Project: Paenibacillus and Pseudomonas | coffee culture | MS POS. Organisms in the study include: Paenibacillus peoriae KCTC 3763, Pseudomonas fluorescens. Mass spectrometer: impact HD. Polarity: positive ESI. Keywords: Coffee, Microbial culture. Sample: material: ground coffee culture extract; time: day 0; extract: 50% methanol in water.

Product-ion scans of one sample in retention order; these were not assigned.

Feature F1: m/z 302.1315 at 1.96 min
    80.9841   40
    95.9984   37
    109.0086   17
    118.0251   17
    123.9985   54
    130.0257   21
    132.0421   31
    152.0721   93
    163.0043   18
    188.0409   33
    255.0914   54
    258.0925   19
    282.1135   27
    300.1289   100

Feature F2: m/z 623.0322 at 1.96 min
    163.0049   18
    331.9371   11
    351.9456   8
    393.9609   17
    413.9684   12
    415.9648   11
    455.9790   16
    475.9876   21
    477.9829   34
    540.0027   95
    541.0057   10
    558.0132   33
    559.0209   6
    623.0322   100

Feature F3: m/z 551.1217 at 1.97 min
    135.0067   2
    138.0289   2
    144.9916   3
    163.0053   74
    164.0082   8
    177.0225   2
    195.0588   100
    196.0622   10
    197.0992   2
    411.0468   2
    429.0625   4
    548.2170   2
    549.2152   3
    549.2551   2

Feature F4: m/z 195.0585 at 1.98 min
    68.9916   2
    83.0107   4
    108.9960   3
    110.0279   21
    111.0120   1
    123.0018   15
    132.9181   1
    135.0538   1
    138.0283   100
    139.0308   6
    147.0548   1
    148.0403   2
    154.0373   1
    195.0589   28

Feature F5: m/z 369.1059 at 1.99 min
    86.0478   1
    88.9908   2
    116.9920   8
    117.9946   1
    135.0035   2
    144.9917   53
    145.9951   5
    149.0236   10
    150.0264   1
    163.0053   8
    177.0232   100
    178.0263   11
    179.0316   1
    195.0577   2

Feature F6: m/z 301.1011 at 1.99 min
    80.9836   16
    95.9979   56
    109.0096   22
    117.0273   16
    118.0233   44
    123.9993   21
    130.0261   24
    132.0418   63
    152.0721   43
    255.0911   100
    256.0933   14
    258.0887   14
    275.0962   13
    301.1012   84

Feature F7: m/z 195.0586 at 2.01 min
    68.9918   2
    83.0108   6
    108.9961   4
    110.0278   23
    111.0125   1
    123.0021   12
    123.0499   1
    138.0283   100
    139.0308   7
    147.0537   1
    148.0393   1
    150.0191   1
    195.0587   30

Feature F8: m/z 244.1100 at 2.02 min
    83.9954   5
    86.0481   4
    108.0007   4
    120.0394   2
    125.0071   4
    144.9907   2
    186.0612   20
    187.0665   3
    214.0595   100
    215.0634   15
    229.0851   72
    230.0880   10
    242.0923   2
    244.1099   36

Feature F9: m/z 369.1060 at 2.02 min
    116.9918   10
    135.0058   1
    144.9916   56
    145.9951   7
    149.0238   9
    150.0267   1
    163.0052   6
    176.0403   2
    177.0231   100
    178.0267   12
    179.0309   1
    195.0578   1
    197.0994   1
    218.0773   1

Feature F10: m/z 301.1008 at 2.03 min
    80.9833   36
    95.9978   50
    118.0248   26
    120.0386   26
    123.9985   35
    130.0269   35
    132.0409   38
    148.0389   29
    176.0407   28
    231.0646   27
    244.0723   33
    255.0914   100
    258.0956   27
    301.1022   97

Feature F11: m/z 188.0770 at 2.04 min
    94.0181   8
    95.0026   10
    107.0291   24
    125.0066   5
    130.0261   4
    131.0332   4
    144.0439   61
    145.0498   10
    146.0590   3
    158.0621   4
    160.0773   4
    172.0435   7
    173.0509   3
    188.0771   100

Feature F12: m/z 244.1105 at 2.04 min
    83.9949   8
    86.0482   6
    108.0008   2
    144.9918   3
    149.0726   3
    158.0623   3
    173.0499   3
    186.0606   18
    187.0663   3
    214.0595   100
    215.0629   13
    229.0847   67
    230.0896   9
    244.1105   36
